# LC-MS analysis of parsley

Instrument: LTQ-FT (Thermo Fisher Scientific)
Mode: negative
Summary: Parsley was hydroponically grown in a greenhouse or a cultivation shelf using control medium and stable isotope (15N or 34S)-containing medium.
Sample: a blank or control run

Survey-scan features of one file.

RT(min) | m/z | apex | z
5.31 | 352.8534 | 3.3e3 | -
5.61 | 307.8558 | 2.9e3 | -
5.64 | 235.9261 | 2.9e3 | -
6.24 | 235.9262 | 3.0e3 | -
6.57 | 235.9260 | 2.6e3 | -
6.98 | 235.9260 | 2.7e3 | -
8.07 | 235.9262 | 2.6e3 | -
13.69 | 281.9497 | 5.9e3 | 1
13.75 | 235.9261 | 1.2e4 | -
13.75 | 352.8534 | 9.9e3 | -
13.75 | 307.8557 | 4.8e3 | -
13.75 | 352.8717 | 3.8e3 | -
13.75 | 498.7837 | 3.7e3 | -
24.71 | 281.9498 | 2.6e3 | 1
24.96 | 327.9737 | 2.7e3 | -
26.18 | 281.9498 | 2.5e3 | -
26.39 | 299.0203 | 2.7e3 | -
57.23 | 538.9591 | 2.7e3 | -
57.48 | 614.1601 | 2.5e3 | -
58.71 | 230.9857 | 5.6e3 | 1
58.76 | 230.9863 | 7.8e3 | 1
58.86 | 294.9820 | 3.8e3 | -
62.08 | 614.1541 | 2.8e3 | -
62.27 | 261.1527 | 3.0e3 | 1
62.27 | 242.1753 | 2.8e3 | -
62.42 | 242.1761 | 6.4e3 | 1
64.06 | 588.9557 | 4.0e3 | -
65.26 | 614.1551 | 2.7e3 | -
65.46 | 614.1493 | 2.8e3 | -
65.74 | 540.9748 | 3.1e3 | -
66.17 | 275.1684 | 3.3e3 | 1
66.27 | 405.2677 | 4.1e3 | -
66.41 | 275.1684 | 3.9e3 | 1
66.46 | 690.9416 | 2.8e3 | -
66.46 | 614.1718 | 2.7e3 | -
66.60 | 280.9829 | 2.5e4 | 1
66.60 | 344.9789 | 1.5e4 | 1
66.64 | 614.1790 | 2.6e3 | -
66.73 | 285.1260 | 3.2e3 | -
66.73 | 614.2107 | 2.6e3 | -
67.26 | 405.2676 | 3.8e3 | -
67.69 | 405.2676 | 3.7e3 | -
68.41 | 435.2418 | 2.6e3 | -
68.69 | 405.2677 | 4.0e3 | -
69.03 | 614.1398 | 2.6e3 | -
69.36 | 405.2677 | 4.4e3 | 1
69.41 | 614.1528 | 2.7e3 | -
69.74 | 614.1590 | 2.6e3 | -
69.89 | 550.1409 | 3.9e3 | -
69.89 | 421.2625 | 3.9e3 | -
69.89 | 552.1378 | 2.8e3 | 1
70.22 | 435.2419 | 3.2e3 | 1
70.50 | 690.9059 | 2.9e3 | -
70.50 | 614.1471 | 2.9e3 | -
70.65 | 614.1387 | 3.1e3 | -
70.69 | 289.1840 | 3.9e3 | -
70.69 | 690.8960 | 2.7e3 | -
70.74 | 614.1245 | 2.8e3 | -
71.21 | 421.2626 | 4.4e3 | -
71.21 | 614.1553 | 2.6e3 | -
71.35 | 590.9714 | 3.9e3 | -
71.35 | 407.2833 | 2.8e3 | -
71.40 | 614.1712 | 2.6e3 | -
71.64 | 690.9336 | 2.7e3 | -
71.92 | 614.1485 | 2.9e3 | -
71.97 | 421.2626 | 4.5e3 | -
72.20 | 405.2677 | 4.7e3 | -
72.20 | 431.1709 | 3.4e3 | 1
72.34 | 614.1564 | 3.0e3 | -
72.53 | 403.2520 | 4.1e3 | -
72.62 | 490.1294 | 5.2e3 | -
72.67 | 638.9527 | 5.4e3 | -
72.71 | 614.1400 | 5.1e3 | -
72.71 | 492.1266 | 4.8e3 | -
72.71 | 407.2833 | 3.8e3 | -
72.71 | 932.3615 | 2.9e3 | -
72.75 | 435.2417 | 3.4e3 | 1
72.75 | 411.9126 | 2.8e3 | -
72.80 | 252.0747 | 1.3e5 | -
72.80 | 251.0685 | 3.2e4 | -
72.80 | 628.0145 | 1.5e4 | 1
72.84 | 614.1650 | 1.2e4 | -
72.84 | 552.7514 | 1.0e4 | -
72.84 | 789.6368 | 7.3e3 | -
72.84 | 314.0668 | 6.5e3 | -
72.84 | 502.5015 | 6.3e3 | -
72.84 | 846.1119 | 5.9e3 | 1
72.84 | 394.8233 | 3.7e3 | -
72.88 | 690.9341 | 1.1e4 | -
72.88 | 648.0720 | 6.1e3 | 1
72.88 | 541.1230 | 5.8e3 | -
72.91 | 289.0449 | 8.8e3 | -
72.91 | 706.2314 | 6.4e3 | -
72.91 | 503.1328 | 3.4e3 | -
72.95 | 690.9184 | 1.6e4 | -
72.95 | 345.4622 | 7.0e3 | -
72.95 | 1106.0713 | 6.6e3 | -
72.95 | 520.3415 | 5.9e3 | -
72.95 | 517.5959 | 5.8e3 | -
72.95 | 325.1417 | 5.2e3 | -
